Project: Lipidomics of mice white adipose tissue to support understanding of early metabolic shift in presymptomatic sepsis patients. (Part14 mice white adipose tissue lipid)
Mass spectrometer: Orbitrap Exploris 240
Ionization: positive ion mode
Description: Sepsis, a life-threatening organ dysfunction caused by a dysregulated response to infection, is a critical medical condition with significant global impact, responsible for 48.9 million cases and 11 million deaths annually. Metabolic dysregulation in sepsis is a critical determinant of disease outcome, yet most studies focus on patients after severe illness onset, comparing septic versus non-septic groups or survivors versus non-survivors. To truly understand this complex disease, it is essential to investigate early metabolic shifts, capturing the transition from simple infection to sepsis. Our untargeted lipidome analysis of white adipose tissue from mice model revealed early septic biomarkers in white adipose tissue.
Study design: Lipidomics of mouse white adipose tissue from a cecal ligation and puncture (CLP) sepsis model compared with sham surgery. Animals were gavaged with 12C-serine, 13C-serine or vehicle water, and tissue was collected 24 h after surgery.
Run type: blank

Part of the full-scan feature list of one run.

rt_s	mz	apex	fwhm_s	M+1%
806	1043.375	2.0e5	5	-
806	614.409	1.3e5	18	-
806	408.368	1.2e5	22	-
806	1299.958	2.0e5	5	112
806	1329.231	1.6e5	5	-
806	836.953	1.3e5	5	-
806	776.574	1.2e5	9	-
807	891.998	2.1e5	5	117
807	1044.175	1.8e5	3	-
807	872.484	1.8e5	3	106
807	758.712	1.6e5	5	-
807	775.294	1.6e5	5	-
807	1343.241	1.5e5	5	92
807	775.869	1.2e5	7	-
807	956.706	8.3e4	6	-
807	710.394	8.3e4	12	-
807	473.377	8.2e4	5	-
808	1054.981	2.3e5	3	49
808	1031.765	2.2e5	7	-
808	1067.193	2.2e5	4	-
808	1066.590	2.1e5	5	73
808	1328.982	2.1e5	5	-
808	1090.610	2.1e5	3	-
808	1067.392	1.8e5	4	-
808	803.590	1.8e5	3	-
808	701.527	1.5e5	10	67
808	1089.807	1.5e5	4	84
808	220.935	1.5e5	250	-
808	911.179	1.5e5	5	160
808	1055.784	1.5e5	4	-
808	1343.995	1.2e5	4	-
808	492.405	9.2e4	14	-
808	1078.800	2.3e5	5	-
808	758.997	2.2e5	6	-
808	1078.601	2.2e5	4	-
808	759.140	2.1e5	5	-
808	1314.470	2.0e5	6	-
808	911.346	1.9e5	7	97
808	853.136	1.9e5	6	-
808	1078.200	1.4e5	5	-
808	282.905	1.2e5	43	-
808	979.764	1.1e5	5	-
808	1357.752	1.1e5	4	171
809	792.164	2.3e5	4	-
809	1090.009	2.1e5	5	-
809	800.457	2.1e5	5	-
809	921.019	2.1e5	4	107
809	792.021	2.0e5	3	-
809	1401.784	1.8e5	4	-
809	1079.002	1.5e5	5	-
809	784.160	1.4e5	3	-
809	643.484	1.2e5	11	-
809	875.650	1.2e5	7	-
809	1387.525	1.2e5	3	-
809	1372.512	1.1e5	4	131
809	921.521	1.0e5	5	-
809	1113.825	1.0e5	6	-
809	745.548	8.4e4	4	-
809	996.605	8.0e4	33	-
810	1113.225	2.1e5	5	-
810	610.184	2.0e5	51	-
810	1137.044	1.8e5	3	-
810	338.342	1.7e5	17	-
810	940.699	1.7e5	5	-
810	1124.634	1.7e5	4	-
810	1101.416	1.7e5	3	82
810	930.692	1.6e5	5	105
810	1387.274	1.4e5	5	87
810	1387.024	1.4e5	3	-
810	1358.505	1.3e5	4	-
810	590.551	1.3e5	14	-
810	816.752	1.1e5	3	-
810	1416.294	1.0e5	4	-
810	628.500	9.8e4	9	-
810	703.413	9.6e4	5	-
810	557.445	6.8e4	4	-
810	1136.643	2.0e5	4	-
810	950.374	2.0e5	5	-
810	1124.833	1.9e5	5	-
810	1113.624	1.8e5	4	-
810	950.207	1.7e5	5	-
810	817.183	1.6e5	5	-
810	1136.441	1.5e5	5	-
810	960.048	1.4e5	3	-
810	992.812	1.3e5	18	-
810	779.247	1.1e5	28	-
810	789.578	1.0e5	14	-
810	571.431	1.0e5	15	-
810	608.386	9.0e4	50	-
811	964.780	2.3e5	19	65
811	1136.843	2.2e5	5	-
811	816.896	2.2e5	3	-
811	1159.659	1.8e5	3	-
811	1160.258	1.6e5	5	-
811	1171.667	1.6e5	5	-
811	969.557	1.5e5	3	-
811	979.061	1.5e5	5	-
811	800.313	1.5e5	5	-
811	391.284	1.1e5	14	-
811	898.168	1.1e5	9	-
811	836.621	1.1e5	5	-
811	498.452	1.0e5	24	-
811	1474.337	9.7e4	3	-
811	833.478	9.4e4	4	-
811	1072.299	8.2e4	14	-
811	615.455	7.5e4	7	-
811	226.891	6.7e4	7	-
812	1148.450	1.8e5	3	-
812	988.902	1.4e5	4	-
812	1171.267	1.4e5	4	-
812	1113.025	1.1e5	5	-
812	825.331	1.0e5	5	-
812	475.414	9.3e4	13	-
812	301.141	7.8e4	7	-
812	738.804	7.5e4	5	-
812	1215.749	7.2e4	20	-
812	552.483	6.0e4	5	-
812	1160.059	2.2e5	5	-
812	1171.468	1.8e5	3	-
812	576.535	1.7e5	11	54
812	1182.874	1.5e5	3	-
812	1206.292	1.5e5	5	-
812	950.039	1.3e5	5	-
812	833.765	1.1e5	4	-
812	570.435	1.1e5	12	-
812	858.499	1.0e5	4	-
812	1159.457	9.0e4	3	-
812	212.143	8.4e4	59	-
812	350.254	7.9e4	65	-
812	372.102	7.4e4	35	-
812	795.584	6.9e4	4	-
812	236.168	6.5e4	24	-
812	453.344	6.2e4	9	-
813	998.410	2.1e5	3	-
813	1194.683	1.2e5	4	-
813	998.743	1.2e5	3	-
813	1194.484	1.2e5	3	-
813	1194.887	1.0e5	3	-
813	850.063	9.8e4	3	-
813	753.562	9.5e4	12	-
813	703.508	9.2e4	5	-
813	595.372	5.4e4	7	-
814	998.575	1.6e5	3	-
814	891.662	1.5e5	4	-
814	1206.695	1.3e5	3	-
814	1241.116	1.3e5	4	-
814	740.221	1.1e5	15	-
814	1206.492	1.1e5	3	-
814	1008.249	1.0e5	4	-
814	1008.083	1.0e5	3	-
814	1240.918	1.0e5	3	-
814	669.622	1.0e5	9	-
814	662.497	9.6e4	13	-
814	849.519	9.5e4	173	-
814	993.743	8.3e4	7	-
814	772.568	8.2e4	9	-
814	464.431	7.8e4	14	-
814	760.057	7.6e4	4	-
814	329.005	6.6e4	11	-
814	1020.844	1.2e5	9	83
814	714.588	1.2e5	8	-
814	1218.103	1.1e5	5	-
814	759.900	9.8e4	11	-
814	1037.269	9.6e4	3	98
814	1037.769	9.2e4	4	-
814	1207.295	9.0e4	7	82
814	856.305	8.8e4	3	-
814	419.316	8.2e4	17	-
814	238.099	7.8e4	63	-
814	363.310	7.6e4	9	-
814	380.337	7.2e4	84	-
815	1229.510	1.4e5	3	-
815	1037.437	1.2e5	4	-
815	749.548	1.2e5	6	-
815	818.598	1.0e5	10	-
815	1047.110	8.4e4	3	-
815	716.519	7.9e4	6	-
816	733.543	9.6e4	5	-
816	760.569	9.1e4	4	-
816	979.764	9.0e4	11	-
816	1253.126	8.2e4	4	-
816	1056.951	7.1e4	5	-
816	508.457	6.7e4	5	-
816	832.607	6.6e4	6	-
816	557.349	6.4e4	14	-
816	499.816	5.7e4	7	-
816	984.256	2.0e5	4	56
816	983.257	1.9e5	3	-
816	712.609	1.7e5	7	50
816	706.496	1.3e5	10	-
816	717.564	1.2e5	4	-
816	941.702	1.2e5	11	-
816	908.551	1.0e5	39	-
816	817.944	9.1e4	12	-
816	908.251	8.9e4	3	-
816	550.510	8.2e4	9	-
816	740.640	8.1e4	4	-
816	937.572	7.2e4	17	-
816	436.400	6.7e4	21	-
816	1264.337	6.3e4	4	-
816	797.928	5.2e4	10	-
816	950.730	5.0e4	6	-
817	668.619	1.9e5	45	-
817	798.593	1.1e5	9	-
817	777.576	8.2e4	6	-
817	927.188	7.4e4	38	-
817	659.481	5.8e4	14	-
817	624.138	4.9e4	7	-
817	966.716	4.8e4	6	-
818	1174.354	1.2e5	3	-
818	840.626	1.2e5	3	-
818	1189.356	9.9e4	3	-
818	819.599	8.1e4	8	-
818	201.008	7.8e4	112	-
818	642.478	6.7e4	6	-
818	531.477	6.0e4	5	-
818	981.598	5.9e4	10	-
818	673.415	5.5e4	5	-
818	656.582	5.2e4	9	-
818	287.269	4.9e4	7	-
818	937.270	2.2e5	4	-
818	936.269	2.1e5	3	-
818	938.268	2.1e5	3	-
818	425.363	1.0e5	26	-
818	739.887	8.8e4	12	-
818	1007.727	7.6e4	17	-
818	459.362	7.2e4	83	-
818	584.438	6.5e4	10	-
819	802.248	9.7e4	6	-
819	796.580	9.0e4	55	-
819	1024.621	8.4e4	59	-
819	776.473	7.3e4	61	-
820	447.345	1.5e5	26	-
820	803.251	8.4e4	6	78
820	686.555	6.0e4	15	-
820	219.174	5.6e4	14	-
820	965.716	5.3e4	7	-
820	273.167	5.2e4	6	-
820	732.447	5.2e4	5	-
820	494.566	4.9e4	6	-
820	484.436	4.7e4	6	-
820	894.663	6.7e4	3	-
820	760.058	5.9e4	9	-
821	898.667	7.8e4	4	-
821	636.479	7.2e4	10	-
821	1042.770	7.1e4	12	-
821	876.532	6.9e4	81	-
821	573.359	6.2e4	20	-
821	956.708	5.8e4	7	-
822	982.258	2.0e5	5	-
822	984.257	1.6e5	5	-
822	591.496	1.4e5	7	38
822	551.345	6.7e4	7	-
822	701.860	5.8e4	5	-
822	586.540	5.3e4	3	-
822	222.112	9.8e4	69	-
822	513.322	9.8e4	25	-
822	703.413	7.4e4	36	-
822	1400.996	7.1e4	11	-
822	767.562	6.9e4	10	-
822	986.254	6.4e4	5	-
822	780.571	6.2e4	8	-
822	469.329	4.9e4	7	-
823	761.467	9.4e4	50	-
823	1194.816	9.1e4	22	89
823	927.689	8.4e4	7	-
823	636.555	7.8e4	28	-
823	1190.339	7.0e4	11	-
823	681.845	6.6e4	6	-
823	972.722	5.1e4	7	-
824	774.565	1.1e5	14	-
824	861.629	7.7e4	6	-
824	728.602	6.7e4	45	-
824	226.891	6.5e4	20	-
824	798.594	9.2e4	23	-
824	379.014	7.7e4	69	-
824	868.645	7.3e4	18	-
824	210.110	6.2e4	16	-
825	791.588	8.5e4	7	-
825	762.560	8.2e4	9	-
825	469.393	6.2e4	16	-
825	700.570	5.3e4	6	-
825	280.890	4.8e4	7	-
825	497.424	5.4e4	6	-
826	703.546	7.6e4	32	-
826	742.619	7.3e4	37	-
826	875.652	7.2e4	10	-
826	985.724	6.6e4	26	-
826	687.506	6.0e4	11	-
826	509.540	5.8e4	3	-
826	604.790	5.4e4	5	-
827	730.534	9.4e4	27	-
827	729.498	9.0e4	24	-
827	980.595	8.7e4	87	-
827	587.868	7.2e4	63	-
827	686.505	6.9e4	18	-
827	719.531	6.9e4	9	-
827	933.692	6.0e4	9	-
827	746.562	5.1e4	10	-
827	856.637	5.1e4	6	-
827	298.347	4.7e4	5	-
827	698.593	1.2e5	16	-
827	682.180	7.6e4	22	-
827	224.956	6.0e4	25	-
827	499.816	5.8e4	18	-
827	735.533	5.6e4	5	-
828	707.495	1.1e5	33	-
828	520.486	9.3e4	32	-
828	772.565	7.4e4	7	-
828	617.466	6.8e4	26	-
828	615.488	6.8e4	20	-
828	615.455	6.8e4	48	-
828	307.950	6.7e4	13	-
828	534.283	5.8e4	9	-
828	643.819	5.0e4	6	-
828	743.622	4.9e4	7	-
828	865.528	4.8e4	7	-
829	730.353	2.2e5	3	30
829	728.495	1.2e5	49	-
829	856.304	9.8e4	19	-
829	754.657	8.6e4	21	-
829	549.918	6.5e4	11	-
829	964.711	6.0e4	13	-
829	955.709	5.9e4	8	-
829	1014.251	5.2e4	4	-
829	1043.273	5.0e4	3	-
829	601.472	4.9e4	9	-
829	251.185	4.9e4	16	-
829	926.788	4.7e4	11	-
829	782.580	7.8e4	5	-
829	914.678	7.1e4	14	-
829	251.047	6.4e4	34	-
829	895.335	5.6e4	9	-
830	789.078	8.6e4	6	-
830	803.589	7.4e4	16	-
830	818.277	7.0e4	22	-
830	510.400	6.2e4	26	-
830	832.607	5.8e4	8	-
830	598.628	5.2e4	7	-
830	485.388	4.8e4	12	-
831	731.536	8.8e4	23	-
831	909.555	6.5e4	24	-
831	585.443	6.1e4	10	-
831	584.358	5.3e4	16	-
831	936.749	1.2e5	39	-
831	681.846	7.5e4	14	-
831	820.602	7.1e4	16	-
831	607.960	6.5e4	9	-
831	649.480	5.8e4	15	-
831	1013.751	4.9e4	8	-
832	684.613	1.1e5	16	58
832	1012.288	8.9e4	3	-
832	1011.290	7.7e4	3	-
832	767.564	7.0e4	7	-
832	593.442	6.4e4	4	-
832	701.860	5.5e4	5	-
833	756.634	1.8e5	10	55
833	640.588	1.4e5	30	53
833	993.816	7.3e4	24	-
833	840.625	4.9e4	7	-
833	1035.682	4.8e4	7	-
833	950.802	2.3e5	6	50
833	628.551	2.0e5	14	45
833	922.770	1.7e5	7	53
833	978.834	1.1e5	7	68
833	955.758	1.1e5	4	62
833	1006.866	9.9e4	4	71
833	536.165	8.6e4	45	-
833	927.727	7.9e4	6	78
833	836.957	7.5e4	14	-
833	776.573	6.6e4	18	-
833	687.202	6.0e4	17	-
833	624.138	5.8e4	8	-
833	578.437	5.3e4	14	-
834	633.507	1.1e5	16	-
834	628.381	1.1e5	23	-
834	701.192	9.6e4	27	-
834	721.207	6.9e4	12	-
834	736.474	6.2e4	4	-
834	551.346	6.0e4	21	-
834	491.811	5.7e4	11	-
834	607.458	5.6e4	9	-
834	601.472	5.3e4	14	-
834	894.662	5.2e4	5	-
834	761.591	5.1e4	4	-
835	780.570	8.4e4	15	-
835	1281.313	5.9e4	4	120
835	241.204	5.8e4	6	-
835	469.393	5.2e4	4	-
835	812.696	4.8e4	4	-
835	559.517	7.8e4	47	-
835	941.705	7.0e4	12	-
835	329.005	6.2e4	7	-
835	551.632	5.4e4	15	-
835	281.905	5.4e4	14	-
836	1059.274	1.2e5	4	-
836	659.482	8.1e4	9	-
836	629.383	5.1e4	14	-
837	522.597	1.0e5	34	37
837	227.175	9.5e4	88	-
